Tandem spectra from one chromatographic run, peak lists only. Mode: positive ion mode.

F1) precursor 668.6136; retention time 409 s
{"mz": [57.0703,69.0701,71.0857,83.0856,85.1012,95.0855,283.2624,284.2657,311.2935,312.2969], "height": [7,3,5,3,3,4,100,21,91,22]}

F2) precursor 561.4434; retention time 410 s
{"mz": [67.0548,81.0704,83.0859,95.0859,97.1017,111.1175,153.0532,486.0221,521.4034,561.4463], "height": [4,6,4,5,4,4,5,4,4,100]}

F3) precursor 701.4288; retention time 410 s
{"mz": [86.0924,86.0972,90.9765,146.9837,158.9642,184.0732,226.9513,517.3959,518.3950,701.4304], "height": [6,28,65,28,59,40,100,27,18,100]}

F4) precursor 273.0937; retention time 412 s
{"mz": [79.9278,87.0445,90.9767,123.8590,150.1044,171.1514,233.0774,273.0935], "height": [1,2,1,2,6,1,2,100]}

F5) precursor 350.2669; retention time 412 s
{"mz": [60.0090,283.0905,304.2595,305.2669,311.1285,350.2682], "height": [5,7,89,11,10,100]}

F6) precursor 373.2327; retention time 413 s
{"mz": [90.0087,90.9765,267.8478,327.2260,328.2356,373.2375], "height": [3,100,4,94,24,19]}

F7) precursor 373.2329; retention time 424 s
{"mz": [90.9765,92.0826,290.9750,317.9043,327.2268,328.2360,373.2368], "height": [100,3,3,4,77,19,24]}

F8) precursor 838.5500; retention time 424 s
{"mz": [86.0964,90.9773,125.0006,146.9835,158.9659,184.0733,185.0792,226.9512,283.2672], "height": [17,7,3,7,7,100,5,16,2]}

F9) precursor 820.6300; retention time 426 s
{"mz": [57.0706,71.0860,77.0283,86.0964,125.0012,146.9819,181.8504,184.0731,578.2911,597.1556], "height": [5,3,3,28,5,35,3,100,3,3]}

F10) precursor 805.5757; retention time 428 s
{"mz": [66.0430,86.0970,146.9834,184.0734,185.0776,355.1119,397.0442,446.0544,491.4192,521.3216], "height": [4,26,31,100,5,5,5,6,5,5]}

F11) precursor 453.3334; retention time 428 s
{"mz": [90.9771,108.9906,187.0364,188.0425,227.9987,264.9422,413.2690,453.3348], "height": [7,2,100,12,2,2,3,23]}

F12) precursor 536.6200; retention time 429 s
{"mz": [57.0706,128.8559,264.2722,281.2997,282.2778,299.3080,300.2924,305.9497,472.8912,536.6146], "height": [6,3,14,13,37,4,20,3,3,100]}

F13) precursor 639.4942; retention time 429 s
{"mz": [90.9769,162.9996,248.1561,283.2620,284.2695,311.2927,312.3018,511.9373,539.1859,639.4965], "height": [5,7,5,100,21,72,21,6,5,67]}

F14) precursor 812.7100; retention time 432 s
{"mz": [86.0963,124.9998,184.0732,185.0771,252.2679,264.2677,265.2711,282.2779,632.6315,633.6365], "height": [7,3,70,3,9,100,22,8,5,3]}

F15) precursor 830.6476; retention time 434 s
{"mz": [66.8855,83.9268,86.0971,120.9573,146.9833,184.0732,830.6457], "height": [6,6,25,7,10,100,83]}

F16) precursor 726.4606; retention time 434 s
{"mz": [685.4343,686.4377,687.4401], "height": [100,59,10]}

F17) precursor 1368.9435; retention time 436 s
{"mz": [383.1399,439.2026,495.2656,496.2691,551.3282,552.3314,607.3895,608.3945,663.4521,664.4560], "height": [20,51,100,27,50,15,52,17,74,25]}

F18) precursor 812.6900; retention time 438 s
{"mz": [60.0812,86.0963,124.9997,146.9820,184.0732,185.0766,252.2676,264.2677,265.2711,282.2788], "height": [3,15,5,3,100,5,2,28,5,2]}

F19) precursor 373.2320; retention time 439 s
{"mz": [58.0281,90.9765,135.8890,211.0280,327.2257,328.2347,373.2363], "height": [3,100,4,4,84,23,31]}

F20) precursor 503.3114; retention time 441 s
{"mz": [62.9821,74.0970,90.9772,134.9666,150.8999,162.9995,230.9881,431.3358,449.3437,503.3102], "height": [100,5,6,40,4,17,7,5,9,5]}

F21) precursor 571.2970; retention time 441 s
{"mz": [62.9820,90.9772,134.9665,156.9494,162.9987,216.1271,281.2496,449.3441,503.3194,504.3220], "height": [100,5,49,5,7,5,5,9,21,6]}

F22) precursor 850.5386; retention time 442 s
{"mz": [86.0964,88.9797,146.9817,184.0732,185.0785,338.3760,437.1932,479.4299,481.1922,482.1929], "height": [56,4,69,100,6,5,28,5,24,7]}

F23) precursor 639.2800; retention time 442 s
{"mz": [62.9820,71.0865,134.9663,156.9497,162.9987,283.2662,311.2973,449.3448,503.3093,504.3231], "height": [100,3,40,3,4,16,11,16,41,13]}

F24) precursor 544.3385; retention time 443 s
{"mz": [62.9820,134.9664,431.3313,449.3350,450.3474,503.3097,504.3242], "height": [100,53,5,17,6,22,9]}

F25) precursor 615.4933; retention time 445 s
{"mz": [67.0742,68.0323,87.0447,90.9771,343.2220,345.2024,615.4942], "height": [4,4,8,5,14,6,100]}

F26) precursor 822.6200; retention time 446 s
{"mz": [73.9435,86.0963,95.0860,125.0005,146.9815,184.0732,185.1566,306.2149,320.1155,354.4221], "height": [2,31,3,3,25,100,2,3,3,3]}

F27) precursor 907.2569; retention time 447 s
{"mz": [73.0475,90.9772,91.0572,158.9659,167.0556,226.9510,239.0984,299.0596,355.0762,359.0349], "height": [30,30,100,33,58,66,69,50,42,43]}

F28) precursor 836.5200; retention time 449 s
{"mz": [71.0735,86.0963,125.0006,146.9814,184.0733,217.0828,226.9553,524.1503,530.0891,653.4783], "height": [3,51,3,38,100,3,5,3,3,8]}

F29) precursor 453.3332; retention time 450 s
{"mz": [85.8933,90.9772,106.8624,106.8751,187.0365,188.0428,369.7357,413.2682,437.1768,453.3339], "height": [2,4,2,2,100,11,3,4,3,17]}

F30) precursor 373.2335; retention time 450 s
{"mz": [80.0432,90.9765,327.2260,328.2305,329.2471,351.9099,353.2029,364.2014,373.2387], "height": [4,100,98,14,5,5,5,5,25]}

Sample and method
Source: Homo sapiens
Instrument: Q Exactive
Preparation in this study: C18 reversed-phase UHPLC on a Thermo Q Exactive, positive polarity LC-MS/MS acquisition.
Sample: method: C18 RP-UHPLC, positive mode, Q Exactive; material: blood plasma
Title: ONR HumanStudy
